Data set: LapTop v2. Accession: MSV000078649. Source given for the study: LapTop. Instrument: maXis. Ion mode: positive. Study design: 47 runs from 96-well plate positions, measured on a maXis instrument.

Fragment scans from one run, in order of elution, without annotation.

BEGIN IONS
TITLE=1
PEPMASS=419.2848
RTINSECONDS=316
417.2647 999
401.2597 593
63.9593 393
289.1880 351
143.1299 339
173.0559 339
179.0639 327
162.0682 321
251.1267 315
361.2271 315
134.1007 309
168.0850 303
358.2662 297
388.2664 297
168.1443 291
215.0572 291
215.9418 291
129.0664 284
144.0807 284
171.0968 284
235.1498 284
172.0946 278
191.0712 278
239.2723 278
213.0410 273
331.1527 273
228.1193 266
263.1173 266
335.1818 266
133.0975 260
187.0082 260
207.0722 260
224.0914 260
103.0500 254
104.0010 254
199.1568 254
END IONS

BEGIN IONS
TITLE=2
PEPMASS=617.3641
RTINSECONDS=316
617.3682 999
241.1449 943
411.2343 719
171.1024 617
227.1275 617
429.2456 547
185.1154 540
615.3617 533
415.2203 522
228.1285 484
153.0934 466
97.1021 438
379.2096 410
333.2032 389
615.2941 382
361.2391 371
599.3517 368
107.0860 361
125.0945 343
559.3334 340
335.2205 337
549.3651 333
563.3079 330
139.1121 326
186.1173 305
416.2369 291
323.1479 287
121.1027 284
430.2456 284
581.3350 284
419.2483 273
93.0692 270
283.0169 263
413.2228 256
331.1941 245
260.1301 242
END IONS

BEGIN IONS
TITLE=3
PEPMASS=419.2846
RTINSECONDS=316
417.2629 999
251.1259 620
401.2668 609
169.1282 413
245.1412 385
331.2505 363
131.0053 357
305.1616 341
352.1388 324
145.0994 318
142.0755 313
193.1190 313
205.0767 301
166.0878 290
318.2248 290
109.0996 279
123.0459 279
166.0596 279
131.0895 273
186.1390 273
265.0993 273
156.0592 268
173.1292 268
307.1867 268
99.0482 262
167.0502 262
157.1018 257
260.1686 257
403.2433 257
133.0572 251
181.1884 251
219.1299 251
256.1650 251
317.1402 251
88.9827 246
133.8774 246
END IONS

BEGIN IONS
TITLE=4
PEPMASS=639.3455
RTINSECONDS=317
637.3517 999
337.2776 861
637.3895 691
211.0915 582
131.0856 540
121.0667 492
159.1180 492
99.0442 478
157.0996 464
227.1259 459
111.0797 450
363.2178 426
135.0812 393
95.0906 379
401.2232 374
188.0895 369
451.2296 369
636.4071 369
225.1058 336
437.2097 336
111.0420 308
421.2852 293
438.2172 293
453.2302 289
267.0229 284
175.1051 275
184.0684 275
253.0648 275
286.9940 265
427.2441 265
459.5346 265
185.1327 260
191.1152 260
193.1154 260
247.1274 260
249.1542 260
END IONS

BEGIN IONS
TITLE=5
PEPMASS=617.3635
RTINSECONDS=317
617.3665 999
615.3458 926
283.0190 603
171.1001 599
227.1306 542
415.2321 504
333.2002 465
615.2963 443
249.1510 435
477.2789 431
615.4163 413
167.1038 400
477.3135 400
197.1261 383
416.2323 375
375.1666 357
614.3857 353
502.2947 349
125.0960 344
292.1889 344
338.2726 344
349.1995 340
457.2397 340
317.1671 336
96.0140 327
235.0888 319
383.2009 319
121.1019 310
241.1386 310
411.2357 301
383.2597 297
113.0861 293
349.1662 293
463.2667 289
277.1799 284
382.7649 280
END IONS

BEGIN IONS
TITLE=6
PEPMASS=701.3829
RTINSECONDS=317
699.4015 999
699.3846 805
475.2694 635
184.0707 594
698.4344 552
697.4078 529
141.0888 494
683.3770 488
539.3154 470
365.1104 464
377.2408 458
361.1892 429
265.1803 417
221.1483 406
335.2121 400
699.4236 400
563.3645 388
391.2816 382
260.2357 376
347.0890 376
559.3224 376
93.0021 359
199.1333 359
383.1813 359
471.2807 359
167.1505 353
190.1213 353
333.1933 353
450.2841 353
540.3138 353
95.0945 347
116.0640 347
419.2380 347
377.1981 341
153.0816 335
340.1845 329
END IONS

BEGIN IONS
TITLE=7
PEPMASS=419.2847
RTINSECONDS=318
402.2640 999
417.2545 989
251.1210 865
401.2618 670
122.8337 649
281.1687 639
129.0733 629
282.1465 577
395.9290 577
98.9749 567
111.9870 556
142.1276 546
201.0894 546
406.6968 546
231.9860 525
261.1445 525
330.3859 525
185.1094 515
286.0514 515
274.2296 505
110.0593 495
146.0615 495
159.0670 495
237.9360 495
358.2924 484
346.8704 474
360.2003 474
361.2288 474
109.0975 464
178.1284 464
155.0967 453
244.1695 453
245.0746 453
274.1340 453
279.1549 453
252.1229 443
END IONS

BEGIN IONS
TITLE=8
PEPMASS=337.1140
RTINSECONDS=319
105.0327 999
105.0786 395
268.8652 380
197.0242 365
115.0507 350
160.9889 350
75.9315 343
121.0679 343
147.9780 343
145.0970 336
225.9199 336
189.1627 328
149.0597 313
227.1291 313
259.0087 313
335.1708 313
116.0575 306
181.0545 306
306.2150 306
183.0024 298
216.0031 291
289.2353 283
161.9922 276
234.1414 268
134.1145 261
249.0411 261
318.1999 261
180.0151 254
213.0903 254
163.0392 246
111.0294 239
151.0202 239
179.0213 239
179.9964 239
183.0750 239
206.0318 239
END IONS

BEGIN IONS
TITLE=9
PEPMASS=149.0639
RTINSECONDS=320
105.0335 999
106.0380 129
128.9083 91
73.1077 81
84.1010 72
107.0426 66
128.0675 66
87.9408 42
END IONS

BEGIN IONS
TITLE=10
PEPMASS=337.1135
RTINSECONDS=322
105.0328 999
120.0503 666
107.0508 632
93.0730 609
175.0024 609
165.1280 597
109.0643 586
210.0185 574
171.1202 551
147.9784 528
220.1761 517
335.2035 517
153.0529 506
161.1000 506
199.0810 506
251.1797 494
91.0562 482
199.1539 482
137.0552 471
205.1393 471
70.8888 459
95.0906 459
135.0811 448
177.0471 436
189.1271 436
119.0827 425
178.9919 425
194.1188 425
233.1110 425
241.1060 425
147.0461 414
320.0756 414
204.9742 402
107.0858 379
241.1924 379
285.0567 368
END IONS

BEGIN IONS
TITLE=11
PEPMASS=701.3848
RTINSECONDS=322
539.3231 999
389.2285 883
337.1048 518
540.3188 450
699.3564 447
171.1020 416
387.2183 402
165.0989 362
699.4103 344
514.3480 331
163.1122 321
541.3221 321
227.1258 310
381.1829 297
475.2531 290
391.2219 280
551.3644 256
697.4081 256
698.3854 249
459.2488 242
145.0985 235
389.2715 232
229.1174 222
361.1967 218
197.1329 215
343.1949 215
392.2641 215
425.2639 215
617.3962 215
157.0906 211
385.2427 211
220.7785 208
400.2538 208
190.1155 205
209.1223 205
698.4366 205
END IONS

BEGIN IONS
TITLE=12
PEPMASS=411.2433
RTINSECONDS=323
151.1130 999
119.0848 895
92.8831 635
105.0663 614
133.0986 604
107.0879 583
143.0846 583
163.1128 583
157.1216 562
132.0703 551
245.1430 551
231.8163 541
93.0710 531
152.0311 520
293.2090 520
130.0668 510
262.0579 510
373.8570 510
221.1302 500
121.9644 489
136.9318 489
287.2230 489
323.2283 489
133.0636 479
182.0968 479
91.0542 468
109.1016 468
121.0984 468
139.0763 468
185.0796 468
51.9561 458
97.0651 458
162.9478 458
172.1101 458
267.0353 458
282.2199 458
END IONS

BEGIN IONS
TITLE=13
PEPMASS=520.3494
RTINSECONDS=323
184.0732 999
124.9995 322
517.3100 100
186.0802 72
518.3182 57
337.1029 56
133.0972 49
105.0712 48
185.0777 46
149.0994 45
173.0986 44
403.2498 43
347.2251 41
275.1258 41
517.3557 40
276.1250 38
112.1196 38
163.0722 38
311.2008 37
337.2016 35
161.1328 35
178.1150 35
461.2314 35
199.1578 34
445.2301 34
143.0893 34
151.9821 34
219.1053 34
349.2007 34
102.1053 33
409.1386 33
245.0745 32
276.1824 31
173.8651 31
191.0655 31
224.2074 31
END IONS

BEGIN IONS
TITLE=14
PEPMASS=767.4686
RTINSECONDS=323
579.3474 999
437.2108 710
580.3483 654
765.4217 500
227.1283 378
133.1061 338
353.2347 335
193.0795 312
165.0918 309
251.1243 302
269.1129 273
143.1060 269
411.2307 269
149.0932 260
212.0964 250
337.1012 246
351.2158 243
763.4037 243
253.1390 240
733.4450 237
577.3260 233
163.1103 230
471.2230 230
397.2263 223
459.2700 220
764.4699 220
421.2442 217
479.2646 217
457.2374 214
475.3124 214
373.2458 210
243.2146 207
228.1281 204
749.4410 204
223.1367 200
350.1967 200
END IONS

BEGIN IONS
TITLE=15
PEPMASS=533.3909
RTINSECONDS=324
531.3658 999
515.3648 130
93.0730 110
107.0827 105
415.2783 102
236.1245 99
445.2746 92
382.2706 89
293.1690 86
193.1158 83
235.1222 80
377.2346 77
417.2293 77
530.3466 77
490.3128 76
338.1041 74
157.0826 72
319.2151 71
136.1322 69
141.0556 69
408.4069 69
231.1000 68
247.1335 68
171.0951 67
293.2003 67
217.1121 66
267.1656 66
124.0507 64
125.0673 64
189.9457 64
191.1398 64
461.3114 64
261.1088 63
362.2896 63
473.2415 63
275.1708 62
END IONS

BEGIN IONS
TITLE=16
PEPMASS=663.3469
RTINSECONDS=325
249.1111 999
125.0952 574
475.2253 525
661.4069 463
369.1884 360
163.0716 303
181.1225 273
191.1025 263
345.1942 255
643.4283 252
145.0966 238
139.1068 233
163.1093 233
131.0843 227
165.0911 217
317.1718 211
345.2388 209
547.3717 203
337.2312 200
643.3373 192
193.1150 176
159.1196 173
337.1073 171
248.7304 168
423.2849 168
444.2398 168
545.3237 165
563.3688 162
589.3942 162
243.1171 160
403.2419 160
336.1638 157
321.2257 154
148.0872 152
161.0898 152
206.1944 152
END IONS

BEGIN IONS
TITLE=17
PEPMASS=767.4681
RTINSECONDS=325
579.3390 999
353.2339 945
765.4371 909
163.1121 777
379.2058 646
125.0976 622
591.3776 568
456.2152 545
749.4351 538
207.1072 521
765.4933 515
107.0865 502
211.0957 478
403.2455 478
437.2176 478
763.4056 473
549.2815 425
227.1606 407
227.1242 401
481.2336 401
580.3547 401
218.1712 395
232.0841 395
389.2345 389
264.1621 377
763.4478 371
202.1454 365
112.0838 353
437.2708 347
609.3278 347
126.8819 341
246.1809 341
269.7201 341
449.2360 341
110.0822 335
366.2368 335
END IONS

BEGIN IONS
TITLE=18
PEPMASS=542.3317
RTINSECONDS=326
483.2469 999
484.2499 455
104.1064 294
337.2711 134
146.9830 126
447.2771 124
485.2557 102
539.3136 98
338.2775 96
193.1355 83
119.0859 73
121.0657 70
176.9983 70
265.1423 67
125.0941 66
249.1452 65
347.2186 64
317.1720 61
429.2638 61
449.2844 61
345.1926 60
221.0163 57
371.2163 56
135.1167 55
361.2289 54
387.2168 54
385.2412 53
487.3120 53
263.1837 51
131.0872 49
148.1226 49
306.1245 49
143.1026 49
295.1703 49
159.1924 47
439.2165 47
END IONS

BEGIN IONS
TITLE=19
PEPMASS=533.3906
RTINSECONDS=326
531.3652 999
515.3744 126
531.2870 118
323.1783 91
331.1831 82
279.1602 79
263.1626 67
333.1982 63
516.3683 60
245.1444 59
530.3476 57
347.2161 56
109.0656 54
317.1684 54
387.2246 53
351.1778 52
303.1984 51
125.0585 51
358.7556 51
373.2345 51
162.1061 50
107.0907 48
189.1189 48
249.1823 48
167.0733 47
215.8745 47
291.1555 47
450.0013 47
161.1454 46
166.1058 46
169.1049 46
269.1391 46
460.2722 46
255.0934 45
203.0654 45
251.1598 45
END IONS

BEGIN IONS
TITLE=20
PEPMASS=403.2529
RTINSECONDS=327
401.2291 999
181.0491 777
157.1042 749
123.0077 694
249.2137 694
250.0935 694
325.1260 694
203.0852 680
327.2055 666
105.0730 652
164.0387 638
165.0846 638
208.1409 638
348.1975 638
175.1471 624
202.1370 624
219.1387 624
247.1304 624
266.2791 624
133.1030 611
280.0494 611
97.9586 596
172.1414 596
349.8098 596
132.9906 583
277.1119 583
387.2454 583
387.2755 583
213.0990 555
248.1569 555
121.0657 541
167.0707 541
198.1281 541
149.8445 527
167.0347 527
357.1716 527
END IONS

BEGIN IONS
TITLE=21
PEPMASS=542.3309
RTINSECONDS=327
483.2470 999
484.2456 355
337.2701 312
317.1718 260
104.1086 174
333.2050 125
447.2651 120
359.2199 108
120.0917 103
231.1204 100
137.0994 97
153.0898 95
361.2347 90
345.1997 84
357.2091 84
335.1772 83
249.1045 82
338.2805 80
429.2627 80
339.2734 79
273.1800 76
483.3284 76
460.2721 74
387.2039 73
305.1311 70
197.1328 67
439.2178 67
151.0397 66
166.0953 66
279.1680 66
354.2236 66
97.1004 65
297.1942 65
147.0847 63
243.2195 63
315.2376 63
END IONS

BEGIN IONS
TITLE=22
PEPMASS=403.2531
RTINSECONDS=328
401.2365 999
401.2665 808
188.1493 606
117.0816 574
102.0511 563
171.1202 563
91.0523 553
208.1351 553
147.0736 542
181.0812 542
268.1319 542
143.0418 521
83.1027 510
125.0006 500
287.1568 500
117.0654 478
131.0894 478
197.0798 478
282.0830 478
293.1375 478
92.0589 468
103.0518 468
149.1151 468
392.9983 468
165.0973 457
257.1429 457
119.0827 446
161.0844 446
181.0571 446
246.0811 446
225.0509 436
385.2258 436
345.2056 425
108.0779 415
196.9960 415
232.1192 415
END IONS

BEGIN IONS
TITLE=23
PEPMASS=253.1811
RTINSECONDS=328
149.0231 999
121.0266 224
191.0793 158
80.9362 120
115.0506 118
68.9219 113
150.0251 108
151.1448 101
195.1054 101
110.0300 99
136.1208 94
251.1638 90
89.0896 87
122.0259 82
119.0870 78
196.1067 66
85.0887 64
END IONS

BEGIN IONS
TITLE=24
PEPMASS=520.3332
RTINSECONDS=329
184.0731 999
125.0000 183
166.0620 125
104.1061 115
520.3379 82
185.0752 81
267.1568 49
98.9843 49
517.3343 48
518.3900 44
251.1231 43
121.1041 40
187.1483 38
211.0659 38
517.3683 34
502.3370 29
417.2636 28
131.0906 26
251.1544 26
293.1833 26
319.1866 26
337.2740 26
501.3068 26
397.2317 25
155.1130 24
122.0676 24
161.1409 24
459.2775 24
477.2263 24
169.0997 23
246.0561 23
403.2058 23
476.2667 23
77.0672 22
84.1210 22
122.1314 22
END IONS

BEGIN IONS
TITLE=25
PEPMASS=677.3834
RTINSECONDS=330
515.3171 999
516.3232 279
675.4076 139
151.1094 127
517.3254 101
674.4733 100
229.1595 95
184.0741 91
171.0968 83
487.2993 83
203.1419 77
277.2062 74
175.1076 70
205.1549 70
415.2472 69
302.1708 68
363.2212 67
305.1363 64
345.2205 61
619.3762 61
515.3936 60
192.1001 59
347.0914 59
674.3713 59
159.0831 59
279.1544 58
143.0870 56
174.8051 56
293.1670 56
378.2378 55
439.1666 55
213.1628 53
661.4233 53
82.0636 52
347.1784 52
51.9403 51
END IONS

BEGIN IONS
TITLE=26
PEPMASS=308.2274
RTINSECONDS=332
164.1074 999
293.2098 165
165.1088 156
136.9304 147
122.0764 136
172.0944 129
220.1317 129
170.1045 127
179.1329 125
228.1100 125
118.9178 120
157.0967 118
97.1043 116
107.0743 116
119.0811 113
263.0728 113
109.0289 111
135.0672 111
192.1405 111
138.0043 109
177.1635 109
244.2082 109
93.0672 107
161.1176 107
262.2268 107
293.2634 107
91.0656 105
117.0691 105
106.8616 102
130.0645 102
103.8468 100
145.0998 100
178.1244 100
288.1921 100
289.1988 100
131.0826 98
END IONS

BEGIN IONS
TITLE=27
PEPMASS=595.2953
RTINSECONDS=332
313.2747 999
283.0202 627
265.0067 455
415.2216 412
176.9885 408
593.3368 314
433.2346 286
275.1201 279
203.0512 236
161.0614 217
575.3162 217
284.0161 215
576.3403 208
111.0825 198
335.1778 198
149.0923 189
592.3869 185
175.0733 174
357.0497 174
267.1544 168
591.3871 165
263.2148 155
359.2301 155
136.0350 148
281.1918 148
592.3455 146
119.0870 142
129.0739 138
153.1305 138
204.0697 133
125.9004 131
324.1513 131
250.1520 129
367.2612 122
90.1192 118
123.1148 118
END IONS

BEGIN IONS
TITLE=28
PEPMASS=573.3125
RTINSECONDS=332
313.2740 999
314.2758 274
98.9845 175
261.0365 77
239.2374 71
571.3638 66
275.1239 65
109.1027 55
155.0126 51
315.2816 46
265.1736 41
359.1909 39
457.2487 35
361.1961 34
123.0848 33
143.0822 32
335.0664 32
159.1121 30
557.3036 30
95.0875 30
261.1645 29
375.2193 29
332.1866 28
383.2194 28
342.1603 28
173.0209 26
301.1705 26
163.1229 26
219.1002 25
472.2910 25
235.1269 25
314.2355 24
317.2285 24
405.2217 24
354.2047 23
503.3336 23
END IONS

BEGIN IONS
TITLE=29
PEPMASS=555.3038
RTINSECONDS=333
155.0112 999
98.9837 694
553.3323 367
109.1002 283
291.1944 277
553.3660 263
245.1382 232
313.2792 207
337.2014 193
314.2798 185
497.2413 182
227.1336 176
277.2177 174
185.1228 168
185.1525 168
251.1227 168
553.4065 168
111.0814 165
146.0782 165
151.1092 165
333.1674 165
323.2284 162
141.0674 157
242.1227 157
520.3362 157
95.0498 154
347.1701 154
288.2010 151
289.1830 151
325.1688 151
400.2335 151
500.2850 151
436.2041 148
125.0940 145
146.1070 145
159.0769 145
END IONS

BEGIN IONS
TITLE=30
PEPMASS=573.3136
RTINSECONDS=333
313.2723 999
314.2762 285
155.0087 237
98.9835 222
275.1266 142
335.0805 85
109.1032 80
315.2770 77
153.0921 73
173.0180 66
571.3253 66
239.2371 63
95.0858 62
361.1933 61
267.1511 60
111.1194 55
219.1050 53
293.1818 53
571.3626 50
213.1165 48
313.2105 48
332.1934 47
359.2051 46
401.2289 45
403.2069 45
513.3468 45
297.1173 43
267.1135 42
509.3267 42
191.1397 42
105.0687 41
177.0434 41
197.0964 41
407.2501 41
163.1051 40
290.1421 39
END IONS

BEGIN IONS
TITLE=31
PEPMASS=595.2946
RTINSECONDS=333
313.2703 999
593.3265 679
265.0097 671
283.0163 648
314.2762 578
415.2206 570
575.3160 456
433.2357 429
179.1063 414
275.1234 394
357.0550 355
244.1413 343
276.1281 343
195.0072 336
353.2737 336
195.1036 308
478.2736 300
176.9912 289
315.2798 289
249.1131 269
189.1270 261
251.1273 258
203.0539 254
409.2243 250
435.2346 242
149.1320 238
303.1185 238
61.9632 234
238.1199 234
228.1370 226
112.0858 219
277.1352 219
362.2100 219
121.0940 215
211.0947 215
249.1479 215
END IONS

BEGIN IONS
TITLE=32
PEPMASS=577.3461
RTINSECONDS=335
275.1250 999
361.1994 488
575.3552 385
293.1670 274
191.1062 253
187.1115 248
135.1181 245
375.2148 245
193.1244 243
261.0367 240
155.0097 230
351.2153 225
107.0879 219
276.1321 219
123.1125 199
377.1873 199
421.2446 199
281.1401 194
223.1343 191
331.1853 188
435.2310 188
480.2608 188
362.2031 186
313.2755 181
276.1692 178
277.1754 178
403.2488 175
403.2055 170
291.1891 168
574.3800 168
216.8924 163
267.1508 163
415.2485 163
155.0793 160
97.0729 157
243.1109 157
END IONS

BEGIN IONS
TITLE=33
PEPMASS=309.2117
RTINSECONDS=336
193.1226 999
123.0443 276
194.1277 219
179.1058 124
96.0899 116
147.0798 98
137.0607 77
163.1508 75
91.0542 71
119.0808 69
95.0498 66
165.1237 65
204.0782 64
157.1017 63
291.1925 63
103.0580 61
121.0731 60
192.8481 60
195.1303 60
107.0446 58
175.1154 57
222.1248 57
110.0487 55
115.0613 54
109.0268 53
263.1947 53
280.0791 53
177.9425 52
201.1344 52
105.0643 51
135.0371 51
178.1242 51
98.0354 49
169.1048 49
END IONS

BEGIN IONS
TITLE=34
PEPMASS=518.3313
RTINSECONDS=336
459.2475 999
460.2494 332
104.1080 207
313.2719 180
515.3710 125
461.2507 120
518.3248 100
314.2786 96
516.3695 93
145.1035 91
184.0730 83
93.0749 81
191.1106 75
125.0002 73
121.1020 71
516.3007 71
105.1112 65
146.9818 63
263.1567 62
232.1767 60
171.1097 59
227.1300 58
265.2501 56
471.3795 56
249.1424 55
501.2894 55
416.2184 54
135.1181 52
335.2231 52
257.1300 52
257.2536 52
415.2105 52
515.2985 52
234.1261 49
169.0996 45
265.1833 45
END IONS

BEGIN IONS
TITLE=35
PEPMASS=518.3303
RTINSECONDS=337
459.2469 999
313.2740 273
515.3711 186
460.2506 180
104.1066 130
146.9827 112
515.3349 90
461.2514 73
107.0891 65
191.1081 65
265.1443 61
516.2921 60
171.0784 60
109.1015 58
349.2000 51
105.0724 49
218.0917 48
419.2692 48
139.1129 47
314.2786 47
516.3817 46
151.1134 45
291.1658 45
433.2477 45
141.0649 44
200.1100 44
183.1124 43
279.1595 43
170.8184 42
178.0910 42
210.2287 41
307.3048 41
460.3101 41
176.9881 41
258.1162 41
158.0727 40
END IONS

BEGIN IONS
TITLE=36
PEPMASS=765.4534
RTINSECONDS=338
437.2083 999
575.3427 973
577.3345 973
762.4763 799
438.2207 683
95.0857 677
211.0926 677
459.2438 664
763.4344 644
447.2713 586
97.1010 574
457.2583 561
121.0677 522
665.3593 515
125.0963 503
203.1059 496
579.3472 490
403.1828 483
351.2165 477
461.2989 457
518.3241 451
133.1075 444
214.1102 438
293.2079 432
353.2273 432
323.1851 425
455.2193 425
106.0777 393
401.1768 387
569.3218 387
135.0757 380
335.2249 380
228.1441 374
245.1445 374
134.0314 367
155.1064 361
END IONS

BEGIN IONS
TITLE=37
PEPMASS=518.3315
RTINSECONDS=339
459.2469 999
104.1050 442
184.0727 436
515.3622 396
516.3727 361
460.2485 339
461.2564 251
313.2727 189
349.1877 178
160.1245 172
501.3153 172
331.1909 154
123.0826 141
312.1942 139
459.3084 134
319.7445 132
515.2966 132
109.1016 128
311.2147 128
516.2928 128
251.1669 125
261.1893 125
365.2340 125
165.0895 123
180.0843 123
242.1073 121
303.1878 121
464.2824 121
175.0391 119
191.1012 119
200.1513 119
210.1481 119
217.1525 119
58.0584 117
337.2123 117
121.1028 114
END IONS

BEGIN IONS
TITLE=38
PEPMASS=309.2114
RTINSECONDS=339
165.0912 999
193.1238 190
109.0273 170
165.1207 118
108.0232 117
179.1125 82
191.1039 82
158.1202 80
105.0340 77
107.0509 69
123.0404 67
136.0535 67
117.0751 65
155.1040 65
160.0438 65
234.1443 65
166.0930 63
116.0810 62
125.0895 62
74.9538 60
95.0847 60
219.2180 60
78.0831 59
81.9897 59
95.9379 59
145.0609 59
151.1103 58
66.9468 55
106.0695 55
119.0891 55
121.9951 55
181.1162 55
245.2301 54
154.1668 53
172.9877 53
107.9022 52
END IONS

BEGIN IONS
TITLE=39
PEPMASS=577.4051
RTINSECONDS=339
575.3179 999
575.3526 557
291.1884 503
267.1594 485
259.1339 460
419.2361 392
293.2122 378
279.1597 364
189.1243 353
503.3292 350
209.1144 332
203.0652 300
277.1415 285
307.0904 285
387.2460 285
293.1272 275
164.0640 271
389.2286 268
517.3137 268
247.1365 264
275.1209 264
295.1490 260
337.2294 260
439.2237 260
545.3500 260
294.2113 257
393.2191 253
195.0997 246
223.0980 243
161.1024 239
231.0961 235
574.3827 235
249.1476 232
261.1544 232
377.2160 232
562.3315 232
END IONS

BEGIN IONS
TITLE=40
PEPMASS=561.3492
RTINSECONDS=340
345.2046 999
193.1214 593
346.2114 384
559.3342 377
359.2150 312
139.1097 235
277.1772 235
421.2433 233
109.0995 231
163.0731 227
317.1709 223
489.2883 223
249.1469 222
447.2673 188
291.1929 186
403.2546 174
545.3119 168
195.1059 166
319.1881 166
105.0704 164
227.1396 164
335.1841 163
360.2234 163
399.2248 163
289.1764 159
419.2389 159
465.2772 155
187.1469 153
505.3156 153
422.2649 151
261.1812 150
363.2141 148
546.3454 144
503.3015 142
307.1010 140
337.2000 139
END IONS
